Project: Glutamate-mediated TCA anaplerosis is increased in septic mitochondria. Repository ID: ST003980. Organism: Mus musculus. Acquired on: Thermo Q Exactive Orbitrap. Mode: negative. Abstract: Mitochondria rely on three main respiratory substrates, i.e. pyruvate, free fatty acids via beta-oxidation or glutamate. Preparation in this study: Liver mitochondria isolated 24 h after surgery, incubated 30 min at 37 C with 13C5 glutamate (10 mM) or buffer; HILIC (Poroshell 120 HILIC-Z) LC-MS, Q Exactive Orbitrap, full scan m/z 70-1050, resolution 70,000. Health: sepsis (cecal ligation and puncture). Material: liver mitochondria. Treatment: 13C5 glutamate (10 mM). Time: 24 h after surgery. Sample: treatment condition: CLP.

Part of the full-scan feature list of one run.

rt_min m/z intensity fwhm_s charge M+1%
32.61 529.425 2.1e5 8 - -
32.62 586.497 2.6e5 11 - -
32.62 253.229 2.2e5 8 - -
32.63 578.323 3.5e5 6 - -
32.63 336.225 3.3e5 12 - -
32.65 651.605 2.5e5 6 1 58
32.66 457.403 1.0e6 9 - -
32.68 660.350 8.1e5 39 - -
32.68 413.376 2.7e5 12 - -
32.69 844.583 4.5e5 58 - -
32.69 458.406 3.3e5 8 - -
32.70 578.323 2.9e5 3 - -
32.71 863.597 2.4e5 79 - -
32.72 367.359 2.4e5 33 - -
32.73 241.218 3.3e6 10 1 16
32.73 530.468 2.3e5 20 - -
32.75 295.265 7.3e5 14 1 22
32.75 355.298 5.8e5 12 1 26
32.79 697.439 2.6e5 31 - -
32.80 505.377 4.8e6 101 - -
32.80 345.284 1.8e6 16 1 19
32.80 446.359 3.2e5 18 - -
32.80 845.586 2.4e5 52 - -
32.81 331.268 1.3e6 13 1 18
32.81 661.353 2.8e5 37 - -
32.82 529.465 5.9e5 26 - -
32.82 463.330 4.6e5 153 - -
32.82 507.373 2.8e5 30 - -
32.83 445.355 1.4e6 20 - -
32.83 506.381 1.4e6 32 1 15
32.83 605.466 3.0e5 14 - -
32.84 205.160 1.7e6 92 - -
32.84 156.103 7.2e5 10 1 9
32.84 402.314 1.5e6 5 1 26
32.84 462.335 4.3e5 6 1 34
32.85 369.277 6.7e5 6 1 25
32.85 578.325 2.4e5 12 - -
32.86 604.463 2.2e5 13 - -
32.87 730.552 2.8e5 7 - -
32.88 327.223 1.7e6 3 1 25
32.88 284.247 5.4e5 3 - -
32.88 953.117 2.2e5 10 - -
32.89 327.243 1.6e6 6 - -
32.89 72.833 7.1e5 2 - -
32.90 487.345 2.8e5 9 - -
32.90 395.222 2.6e5 10 1 35
32.90 1029.791 2.5e5 7 1 67
32.91 846.562 4.1e6 7 1 53
32.91 659.508 1.7e6 11 1 48
32.91 363.211 9.4e5 9 1 23
32.91 72.833 9.3e5 4 - -
32.91 81.810 5.8e5 8 - -
32.91 72.945 3.9e5 6 - -
32.92 283.244 3.2e6 8 1 23
32.92 677.456 2.4e6 7 1 48
32.92 773.593 1.4e6 10 1 57
32.92 673.524 1.1e6 11 1 46
32.92 894.561 8.2e5 7 1 63
32.92 328.227 6.4e5 7 - -
32.92 870.562 5.7e5 8 1 65
32.92 72.832 4.6e5 6 - -
32.93 409.237 4.8e6 10 1 24
32.93 328.247 3.6e5 9 - -
32.93 491.241 3.3e5 10 1 29
32.93 412.212 3.2e5 10 - -
32.95 655.496 5.7e5 5 1 43
32.95 867.592 2.8e5 146 - -
32.95 325.276 2.7e5 7 - -
32.96 387.276 2.2e6 7 1 26
32.96 327.245 1.7e6 7 1 17
32.96 327.250 3.8e5 7 - -
32.99 487.414 4.5e5 12 1 35
32.99 330.244 3.0e5 3 - -
33.02 357.281 4.0e5 14 - -
33.03 323.221 3.4e5 9 1 25
33.06 527.299 8.5e5 45 - -
33.07 331.268 1.2e6 11 1 21
33.07 297.281 8.4e5 13 - -
33.07 345.284 1.6e6 12 - -
33.07 446.359 3.2e5 10 - -
33.08 526.296 2.9e6 45 - -
33.08 336.328 2.1e5 10 - -
33.09 311.297 1.3e6 23 1 21
33.12 309.223 9.2e5 6 1 27
33.12 415.251 7.2e5 6 1 27
33.12 447.277 3.2e5 5 - -
33.13 493.283 2.9e5 6 1 34
33.14 437.248 9.0e5 6 1 30
33.15 705.510 4.5e6 6 1 44
33.15 87.045 3.9e6 39 - -
33.15 749.593 1.6e6 9 1 58
33.15 631.475 3.6e5 5 1 48
33.15 339.211 3.0e5 7 - -
33.16 822.563 2.5e6 10 1 58
33.16 649.524 1.1e6 9 1 41
33.16 396.220 6.1e5 12 - -
33.16 301.218 5.3e5 7 - -
33.16 75.810 5.2e5 8 - -
33.16 870.562 4.2e5 7 1 74
33.16 467.241 4.0e5 8 1 33
33.17 385.237 5.0e6 9 1 23
33.17 629.456 1.7e6 7 1 48
33.17 636.512 6.7e5 9 - -
33.17 371.222 3.1e5 7 1 31
33.18 259.244 5.9e5 8 - -
33.18 304.228 4.8e5 5 - -
33.19 304.246 3.3e5 8 - -
33.19 388.212 3.1e5 9 - -
33.19 413.376 2.8e5 11 - -
33.19 413.275 2.3e5 5 - -
33.20 681.511 3.2e6 10 1 46
33.20 285.223 7.6e5 7 - -
33.20 303.219 5.9e5 6 - -
33.20 304.228 5.0e5 8 - -
33.20 720.497 4.1e5 96 - -
33.20 306.244 3.5e5 5 - -
33.20 73.171 3.1e5 5 - -
33.20 513.382 3.0e5 6 - -
33.20 303.251 2.7e5 7 - -
33.20 654.410 2.4e5 14 - -
33.20 397.223 2.3e5 8 - -
33.21 389.248 3.3e6 11 1 28
33.21 635.509 1.6e6 8 - -
33.21 73.059 7.5e5 6 - -
33.21 764.523 4.1e5 94 - -
33.21 73.059 4.1e5 5 - -
33.21 441.324 3.8e5 6 1 33
33.21 738.508 3.4e5 91 - -
33.21 392.248 2.8e5 10 - -
33.21 707.547 2.6e5 9 1 62
33.21 893.152 2.2e5 102 - -
33.22 609.512 2.7e5 5 1 37
33.22 357.206 2.6e5 7 - -
33.23 399.277 1.7e6 6 1 24
33.23 868.604 4.9e5 187 - -
33.23 457.319 2.7e5 7 - -
33.24 866.589 4.6e5 195 - -
33.24 279.241 3.3e5 3 - -
33.24 351.234 2.2e5 8 - -
33.24 259.239 2.1e5 3 - -
33.25 628.364 1.2e6 53 1 37
33.25 391.245 1.1e6 11 - -
33.26 312.173 2.3e5 79 - -
33.28 87.045 4.2e6 8 - -
33.28 605.456 1.5e6 5 1 38
33.28 766.539 4.6e5 202 1 56
33.28 72.717 2.4e5 6 - -
33.28 396.350 2.3e5 14 - -
33.29 583.475 3.6e6 6 1 46
33.29 110.976 3.3e6 58 - -
33.29 722.513 2.0e6 204 1 48
33.29 403.266 2.6e5 11 - -
33.29 95.953 2.5e5 18 - -
33.29 168.990 2.1e5 7 - -
33.29 70.393 7.3e5 7 - -
33.29 70.392 4.0e5 7 - -
33.30 280.245 8.5e5 9 - -
33.30 981.793 5.7e5 9 1 64
33.30 1036.786 4.0e5 9 1 79
33.30 1038.801 3.9e5 9 - -
33.30 464.316 2.4e5 33 - -
33.31 502.296 3.1e6 30 1 30
33.31 846.563 1.0e6 9 1 38
33.31 653.407 5.9e5 14 - -
33.31 295.229 3.4e5 11 - -
33.31 438.361 3.1e5 11 - -
33.32 581.457 4.8e6 10 1 44
33.32 798.564 4.0e6 10 1 52
33.32 725.594 3.0e6 11 1 44
33.32 625.524 1.9e6 10 1 42
33.32 280.249 5.1e5 3 - -
33.32 364.211 5.0e5 12 - -
33.32 315.210 4.8e5 9 - -
33.32 848.578 4.5e5 10 - -
33.32 112.052 4.1e5 78 - -
33.32 683.548 3.2e5 11 1 53
33.32 70.504 2.8e5 7 - -
33.33 611.509 2.5e6 12 1 42
33.33 280.229 1.1e6 7 - -
33.33 1039.804 2.6e5 9 1 33
33.33 774.564 2.2e5 11 - -
33.33 277.879 2.2e5 10 - -
33.33 280.598 2.2e5 11 - -
33.34 156.013 9.7e5 198 - -
33.34 347.221 4.6e5 14 - -
33.35 279.228 4.6e6 5 1 26
33.35 655.422 2.2e6 7 1 40
33.35 282.241 5.3e5 8 - -
33.35 337.192 2.4e5 12 - -
33.36 935.656 5.5e5 7 1 68
33.36 694.482 4.6e5 91 - -
33.36 724.518 2.4e5 92 - -
33.36 504.302 2.2e5 21 - -
33.37 824.579 1.2e6 33 1 49
33.37 864.573 3.7e5 194 - -
33.37 727.600 3.7e5 10 - -
33.37 740.524 3.3e5 92 - -
33.37 663.459 3.0e5 10 1 54
33.37 765.526 2.3e5 79 - -
33.38 677.621 1.0e6 8 - -
